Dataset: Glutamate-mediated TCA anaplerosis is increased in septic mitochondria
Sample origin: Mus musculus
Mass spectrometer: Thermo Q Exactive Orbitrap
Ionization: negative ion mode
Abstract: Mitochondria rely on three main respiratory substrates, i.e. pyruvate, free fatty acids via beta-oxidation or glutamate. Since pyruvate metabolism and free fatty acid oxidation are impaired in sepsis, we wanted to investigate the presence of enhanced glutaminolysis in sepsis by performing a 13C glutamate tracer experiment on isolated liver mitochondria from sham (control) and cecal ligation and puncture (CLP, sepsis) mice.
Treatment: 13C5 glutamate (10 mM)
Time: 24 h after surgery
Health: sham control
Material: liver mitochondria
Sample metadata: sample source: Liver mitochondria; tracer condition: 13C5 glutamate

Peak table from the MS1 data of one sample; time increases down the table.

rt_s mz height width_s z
480 201.026 3.3e6 87 1
480 333.108 1.0e6 9 1
480 299.007 7.0e5 5 -
480 317.126 2.2e5 8 -
480 299.139 2.1e5 6 -
480 292.131 3.8e6 8 1
480 103.040 3.7e6 50 -
480 119.035 4.8e5 33 -
480 415.111 2.0e5 10 -
481 374.135 2.9e5 8 -
481 346.163 2.1e5 7 -
483 325.018 2.1e5 80 -
483 314.210 2.0e5 22 -
483 277.120 2.3e5 28 -
485 320.163 5.3e5 12 1
486 488.192 2.0e5 11 1
486 370.138 1.0e6 6 1
486 147.020 5.3e5 153 -
487 302.067 2.8e6 6 1
487 312.096 6.7e5 6 1
487 135.045 6.0e5 5 -
487 107.037 5.2e5 5 -
487 202.027 4.7e5 100 1
487 536.286 2.4e5 6 1
487 408.115 2.3e5 6 -
487 356.122 2.0e5 5 -
487 103.040 4.1e6 4 -
487 342.106 3.1e5 6 -
488 378.216 2.9e5 7 1
489 283.030 6.8e5 87 -
490 173.045 2.4e6 29 -
490 299.007 7.7e5 35 -
490 381.010 3.4e5 86 -
490 156.991 2.8e5 105 -
493 203.024 4.9e5 98 -
493 155.002 3.3e5 110 -
493 187.109 1.3e6 8 1
493 335.085 5.7e5 8 1
494 321.131 3.1e6 5 1
494 343.113 1.1e6 5 1
494 313.103 9.8e5 8 1
494 365.095 3.7e5 5 1
494 248.097 2.6e5 5 -
494 253.081 5.4e5 8 1
494 365.158 3.5e5 5 -
494 172.135 2.4e5 8 -
494 316.189 1.9e5 8 -
495 247.113 2.3e6 8 1
495 127.015 2.0e6 125 -
495 159.103 1.8e6 134 -
495 85.030 3.1e5 356 -
495 329.116 2.0e5 9 -
496 218.007 3.5e5 99 -
497 221.094 2.9e6 7 1
497 347.123 1.6e6 7 1
497 290.116 1.3e6 7 1
498 429.127 2.9e5 8 1
500 343.092 9.5e5 5 1
500 284.163 3.9e5 11 -
500 116.036 3.3e5 47 -
500 365.074 2.7e5 5 -
500 373.174 2.5e5 6 -
500 249.979 2.2e5 143 -
500 406.098 1.1e6 7 1
500 181.010 3.6e5 139 -
501 360.179 5.3e5 6 1
501 291.103 4.0e5 7 1
501 169.012 2.1e5 93 -
501 349.050 2.1e5 60 -
502 223.021 1.8e6 101 -
502 105.020 7.0e5 24 -
502 267.047 3.9e5 64 -
502 187.041 2.3e5 120 -
503 387.027 4.3e5 76 1
503 183.028 2.5e5 90 -
503 305.024 1.1e6 86 -
504 157.012 4.3e5 93 -
506 355.089 5.5e5 5 1
506 332.135 3.1e5 8 -
507 327.118 1.1e6 6 1
507 349.100 9.7e5 6 1
507 272.114 8.6e5 6 1
507 249.129 2.8e5 6 -
507 354.117 2.6e5 6 -
507 267.097 3.4e6 6 1
507 201.125 8.9e5 6 1
507 317.113 8.4e5 8 1
507 255.149 5.3e5 6 -
507 214.182 5.2e5 118 -
507 227.105 4.0e5 7 1
507 331.142 2.7e5 5 -
507 371.145 2.4e5 6 -
507 116.072 2.1e5 6 -
507 246.112 2.0e5 7 -
507 205.138 1.9e5 6 -
508 78.959 1.5e6 9 -
508 201.039 2.6e5 53 -
509 256.125 1.2e6 5 -
509 291.990 3.9e5 96 -
510 114.020 2.6e5 351 -
